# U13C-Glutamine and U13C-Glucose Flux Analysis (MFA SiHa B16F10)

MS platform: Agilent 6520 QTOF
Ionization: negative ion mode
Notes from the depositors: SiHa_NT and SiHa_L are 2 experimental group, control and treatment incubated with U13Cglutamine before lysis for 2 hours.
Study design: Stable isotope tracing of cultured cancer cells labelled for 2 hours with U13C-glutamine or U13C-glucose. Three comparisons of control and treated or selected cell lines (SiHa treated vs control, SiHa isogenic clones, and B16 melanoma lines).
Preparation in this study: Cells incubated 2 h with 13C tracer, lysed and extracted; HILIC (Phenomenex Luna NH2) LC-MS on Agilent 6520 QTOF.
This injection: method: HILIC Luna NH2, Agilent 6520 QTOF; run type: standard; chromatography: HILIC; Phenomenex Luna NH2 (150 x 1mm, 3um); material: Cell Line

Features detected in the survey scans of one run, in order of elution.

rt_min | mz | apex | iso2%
27.06 | 641.347 | 8.2e2 | -
27.06 | 624.341 | 7.8e2 | -
27.08 | 659.364 | 1.1e3 | -
27.08 | 564.339 | 9.8e2 | -
27.08 | 729.390 | 9.8e2 | -
27.08 | 655.367 | 9.2e2 | -
27.08 | 533.319 | 9.1e2 | -
27.08 | 716.389 | 8.6e2 | -
27.08 | 520.314 | 8.2e2 | -
27.08 | 785.411 | 7.9e2 | -
27.08 | 730.396 | 7.8e2 | -
27.10 | 423.273 | 1.5e3 | -
27.10 | 685.372 | 1.2e3 | 75
27.10 | 637.366 | 1.1e3 | -
27.10 | 610.342 | 9.5e2 | -
27.10 | 819.425 | 9.3e2 | -
27.10 | 695.382 | 9.0e2 | -
27.10 | 741.392 | 8.4e2 | -
27.10 | 377.191 | 8.3e2 | -
27.10 | 773.415 | 8.1e2 | -
27.10 | 590.321 | 8.0e2 | -
27.10 | 364.889 | 7.8e2 | -
27.10 | 702.381 | 7.8e2 | -
27.10 | 665.356 | 7.6e2 | -
27.10 | 583.331 | 7.1e2 | -
27.11 | 519.323 | 1.4e3 | -
27.11 | 635.363 | 1.2e3 | -
27.11 | 417.270 | 1.2e3 | -
27.11 | 210.926 | 1.1e3 | -
27.11 | 618.350 | 9.9e2 | -
27.11 | 621.352 | 9.6e2 | -
27.11 | 451.277 | 8.5e2 | -
27.11 | 784.421 | 8.1e2 | -
27.11 | 755.426 | 8.1e2 | -
27.11 | 652.358 | 7.8e2 | -
27.11 | 759.390 | 7.7e2 | -
27.11 | 693.377 | 7.6e2 | -
27.11 | 534.324 | 7.5e2 | -
27.11 | 660.359 | 7.4e2 | -
27.11 | 334.144 | 7.2e2 | -
27.11 | 690.372 | 7.2e2 | -
27.13 | 476.302 | 1.3e3 | -
27.13 | 407.269 | 1.1e3 | -
27.13 | 553.340 | 1.1e3 | -
27.13 | 511.306 | 1.0e3 | -
27.13 | 417.265 | 9.3e2 | -
27.13 | 499.300 | 8.7e2 | -
27.13 | 833.431 | 8.6e2 | -
27.13 | 248.181 | 8.4e2 | -
27.13 | 636.364 | 8.2e2 | -
27.13 | 674.377 | 8.1e2 | -
27.13 | 740.400 | 8.0e2 | -
27.13 | 313.987 | 7.9e2 | -
27.13 | 567.328 | 7.2e2 | -
27.13 | 233.103 | 7.1e2 | -
27.13 | 409.206 | 7.1e2 | -
27.13 | 507.304 | 7.1e2 | -
27.15 | 418.251 | 1.3e3 | -
27.15 | 669.372 | 1.2e3 | -
27.15 | 623.363 | 1.2e3 | -
27.15 | 150.935 | 1.2e3 | -
27.15 | 625.355 | 1.2e3 | -
27.15 | 691.379 | 1.1e3 | -
27.15 | 597.351 | 1.0e3 | -
27.15 | 168.965 | 1.0e3 | -
27.15 | 306.079 | 1.0e3 | -
27.15 | 775.402 | 1.0e3 | -
27.15 | 755.440 | 1.0e3 | -
27.15 | 674.361 | 9.9e2 | -
27.15 | 535.319 | 9.9e2 | -
27.15 | 490.297 | 9.9e2 | -
27.15 | 505.291 | 9.5e2 | -
27.15 | 956.971 | 9.5e2 | -
27.15 | 600.320 | 8.8e2 | -
27.15 | 801.425 | 7.7e2 | -
27.15 | 777.400 | 7.5e2 | -
27.15 | 875.446 | 7.4e2 | -
27.15 | 877.438 | 7.3e2 | -
27.15 | 817.447 | 7.3e2 | -
27.15 | 492.312 | 7.1e2 | -
27.16 | 435.279 | 1.5e3 | -
27.16 | 701.384 | 1.4e3 | 70
27.16 | 493.313 | 1.3e3 | -
27.16 | 261.129 | 1.2e3 | -
27.16 | 288.909 | 1.2e3 | -
27.16 | 494.288 | 8.2e2 | -
27.16 | 548.303 | 7.7e2 | -
27.16 | 705.386 | 7.7e2 | -
27.16 | 503.303 | 7.3e2 | -
27.18 | 592.327 | 1.5e3 | -
27.18 | 591.336 | 1.4e3 | -
27.18 | 347.211 | 1.4e3 | -
27.18 | 717.386 | 9.9e2 | -
27.18 | 509.313 | 9.5e2 | -
27.18 | 629.356 | 9.4e2 | -
27.18 | 757.415 | 9.2e2 | -
27.18 | 152.932 | 8.2e2 | -
27.18 | 665.367 | 8.0e2 | -
27.18 | 488.290 | 7.8e2 | -
27.18 | 605.336 | 7.7e2 | -
